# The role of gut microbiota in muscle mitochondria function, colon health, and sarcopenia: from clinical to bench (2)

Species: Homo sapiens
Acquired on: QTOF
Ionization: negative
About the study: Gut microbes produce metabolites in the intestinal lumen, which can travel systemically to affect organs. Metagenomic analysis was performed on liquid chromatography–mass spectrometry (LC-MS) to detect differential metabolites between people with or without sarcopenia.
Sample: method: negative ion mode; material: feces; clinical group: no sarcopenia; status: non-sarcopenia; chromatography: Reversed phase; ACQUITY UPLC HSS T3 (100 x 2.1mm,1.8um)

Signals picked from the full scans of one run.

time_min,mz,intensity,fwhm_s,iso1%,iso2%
8.19,474.269,9.3e2,4,-,-
8.19,447.251,4.2e2,4,-,-
8.20,418.306,4.5e2,8,-,-
8.21,199.170,4.3e2,11,-,-
8.21,523.310,3.7e2,4,-,-
8.21,259.815,3.1e2,3,-,-
8.22,198.907,3.7e2,5,-,-
8.22,119.947,3.1e2,4,-,-
8.22,159.939,2.8e2,3,-,-
8.23,211.946,7.2e2,5,-,-
8.23,465.303,3.1e2,9,-,-
8.23,101.925,2.6e2,7,-,-
8.23,257.211,3.7e2,7,-,-
8.25,216.853,2.6e2,5,-,-
8.25,405.240,2.5e2,4,-,-
8.26,470.238,8.1e2,2,-,-
8.27,473.287,7.2e2,5,-,-
8.27,490.264,5.3e2,3,-,-
8.28,576.187,9.7e2,3,44,-
8.28,573.195,6.2e2,4,-,-
8.28,511.233,5.4e2,4,-,-
8.28,555.222,3.7e2,3,-,-
8.29,552.125,1.0e3,4,-,-
8.29,531.201,8.0e2,4,-,-
8.29,884.516,5.0e2,2,-,-
8.29,556.120,3.0e2,2,-,-
8.30,554.122,8.8e2,4,-,-
8.30,516.149,5.7e2,3,-,-
8.30,489.213,5.6e2,2,-,-
8.31,451.240,6.4e2,3,-,-
8.33,781.558,1.3e3,2,47,-
8.33,132.900,1.1e3,9,-,-
8.33,500.912,2.8e2,6,-,-
8.34,522.316,9.8e2,4,38,-
8.34,535.265,4.7e2,3,-,-
8.34,495.300,4.2e2,4,-,-
8.35,896.664,9.5e2,3,53,-
8.35,137.892,9.5e2,8,-,-
8.35,895.659,9.4e2,3,-,-
8.35,534.267,7.1e2,4,-,-
8.35,494.294,6.7e2,6,-,-
8.35,535.308,5.8e2,3,-,-
8.35,496.294,2.6e2,3,-,-
8.36,435.330,1.1e3,4,-,-
8.36,534.303,9.1e2,4,-,-
8.36,498.325,5.1e2,4,-,-
8.37,518.338,5.5e2,4,44,-
8.37,576.253,4.4e2,4,-,-
8.37,597.175,3.6e2,3,-,-
8.38,470.237,5.7e2,3,-,-
8.38,313.237,1.2e3,2,-,-
8.38,472.253,4.2e2,5,-,-
8.40,117.020,3.3e2,5,-,-
8.42,172.884,3.6e2,4,-,-
8.42,270.974,3.1e2,3,-,-
8.43,141.016,1.1e3,54,-,-
8.43,219.845,5.2e2,16,-,-
8.43,216.880,7.6e2,16,-,-
8.43,60.988,4.4e2,24,-,-
8.43,243.790,3.9e2,15,-,-
8.43,216.854,3.2e2,4,-,-
8.44,119.947,3.0e2,4,-,-
8.45,383.326,5.5e2,2,-,-
8.45,201.905,3.6e2,3,-,-
8.46,255.821,5.6e2,16,-,-
8.46,244.199,4.5e2,20,-,-
8.47,201.025,6.4e2,32,-,-
8.47,507.243,5.8e2,4,-,-
8.48,160.936,4.2e2,28,-,-
8.48,522.191,1.0e3,3,36,-
8.48,361.214,9.0e2,3,-,-
8.48,78.959,3.4e2,6,-,-
8.49,449.326,9.3e2,4,-,-
8.49,343.248,4.8e2,2,-,-
8.51,313.238,8.8e2,5,-,-
8.52,455.315,6.2e2,2,-,-
8.52,211.000,3.3e2,13,-,-
8.53,192.958,5.1e2,16,-,-
8.53,225.926,1.0e3,16,-,-
8.53,218.876,5.6e2,17,-,-
8.53,257.819,5.6e2,16,-,-
8.53,178.834,3.0e2,4,-,-
8.54,387.229,8.4e2,4,-,-
8.55,414.248,1.2e3,3,-,-
8.55,411.274,1.1e3,3,-,-
8.55,197.906,1.0e3,29,-,-
8.55,198.907,4.0e2,9,-,-
8.55,389.227,3.6e2,2,-,-
8.55,143.991,3.2e2,12,-,-
8.56,119.947,4.0e2,4,-,-
8.57,170.887,5.0e2,36,-,-
8.57,212.911,3.2e2,5,-,-
8.57,221.843,4.7e2,6,-,-
8.57,102.924,3.2e2,19,-,-
8.57,537.254,3.0e2,2,-,-
8.57,552.200,2.9e2,2,-,-
8.58,216.853,3.8e2,9,-,-
8.58,270.974,3.3e2,6,-,-
8.59,472.253,1.3e3,3,34,-
8.59,445.235,5.2e2,3,-,-
8.60,195.933,4.3e2,17,-,-
8.60,199.902,3.6e2,15,-,-
8.61,460.282,1.2e3,3,24,-
8.61,567.298,4.4e2,5,-,-
8.61,201.905,3.8e2,8,-,-
8.62,768.861,4.1e2,59,-,-
8.63,271.227,1.1e3,4,-,-
8.63,770.861,3.5e2,79,-,-
8.65,435.248,3.6e2,2,-,-
8.67,445.235,4.7e2,2,-,-
8.67,515.273,4.1e2,3,-,-
8.68,927.542,8.5e2,3,-,-
8.68,550.244,5.8e2,4,-,-
8.69,510.235,6.0e2,5,-,-
8.69,212.911,2.5e2,2,-,-
8.70,534.279,6.2e2,4,-,-
8.70,592.193,3.6e2,4,-,-
8.70,500.912,3.3e2,24,-,-
8.71,456.259,4.7e2,2,-,-
8.71,114.949,3.7e2,14,-,-
8.75,197.190,3.7e2,35,-,-
8.76,448.282,6.9e2,3,-,-
8.76,154.943,2.6e2,2,-,-
8.77,612.894,2.5e2,2,-,-
8.77,313.238,9.5e2,3,-,-
8.77,307.203,7.8e2,4,-,-
8.77,554.343,5.5e2,4,-,-
8.77,101.002,4.9e2,80,-,-
8.77,353.229,3.7e2,2,-,-
8.78,557.318,4.0e2,3,-,-
8.79,478.292,5.1e2,5,-,-
8.79,347.258,4.0e2,2,-,-
8.79,114.948,3.5e2,8,-,-
8.80,234.974,2.9e2,4,-,-
8.82,218.876,3.8e2,20,-,-
8.82,248.902,3.6e2,4,-,-
8.82,255.821,3.3e2,6,-,-
8.82,257.818,3.0e2,3,-,-
8.82,198.907,2.7e2,5,-,-
8.83,225.926,8.1e2,18,-,-
8.83,315.254,2.8e2,2,-,-
8.84,195.932,3.8e2,11,-,-
8.85,537.324,4.4e2,6,-,-
8.86,211.946,3.7e2,14,-,-
8.86,60.988,3.4e2,13,-,-
8.87,285.242,7.7e2,3,-,-
8.87,204.971,3.6e2,5,-,-
8.87,313.237,7.8e2,4,-,-
8.87,612.893,3.0e2,2,-,-
8.89,331.204,1.1e3,3,-,-
8.89,377.229,4.9e2,3,-,-
8.89,380.204,3.6e2,2,-,-
8.90,462.320,3.7e2,3,-,-
8.91,436.281,3.5e2,3,-,-
8.92,241.793,4.0e2,21,-,-
8.94,210.949,4.4e2,15,-,-
8.95,199.902,3.8e2,18,-,-
8.95,143.991,3.4e2,4,-,-
8.95,563.269,2.8e2,4,-,-
8.96,201.905,4.7e2,16,-,-
8.97,185.154,7.2e2,4,-,-
8.97,578.217,5.7e2,4,-,-
8.97,119.947,3.3e2,11,-,-
8.97,255.821,2.8e2,3,-,-
8.98,255.196,5.3e2,55,-,-
8.98,212.911,3.2e2,5,-,-
8.98,269.211,2.9e2,4,-,-
9.02,160.936,4.1e2,15,-,-
9.02,494.240,3.2e2,2,-,-
9.02,873.570,1.2e3,3,43,-
9.03,521.259,1.3e3,3,-,-
9.03,373.204,5.9e2,14,-,-
9.04,429.295,9.9e2,8,31,-
9.05,458.274,1.0e3,4,-,-
9.05,307.204,3.9e2,2,-,-
9.06,102.924,2.7e2,5,-,-
9.07,455.300,1.2e3,4,-,-
9.07,204.970,3.4e2,11,-,-
9.08,269.211,1.1e3,4,-,-
9.08,249.962,3.4e2,14,-,-
9.11,218.876,2.9e2,5,-,-
9.12,343.248,5.0e2,3,-,-
9.16,253.793,2.4e2,3,-,-
9.18,194.989,3.1e2,5,-,-
9.18,138.019,3.0e2,5,-,-
9.18,211.946,2.8e2,3,-,-
9.20,143.991,3.2e2,10,-,-
9.22,299.249,5.4e2,6,-,-
9.23,379.245,9.0e2,5,-,-
9.25,382.220,8.8e2,4,-,-
9.25,466.293,6.3e2,3,-,-
9.25,355.201,4.0e2,3,-,-
9.26,983.989,3.2e2,10,-,-
9.26,313.237,6.6e2,3,-,-
9.26,197.962,5.8e2,60,-,-
9.26,471.346,5.7e2,3,-,-
9.26,160.935,3.9e2,11,-,-
9.27,460.266,6.3e2,4,-,-
9.27,435.310,6.1e2,4,-,-
9.27,212.910,4.0e2,12,-,-
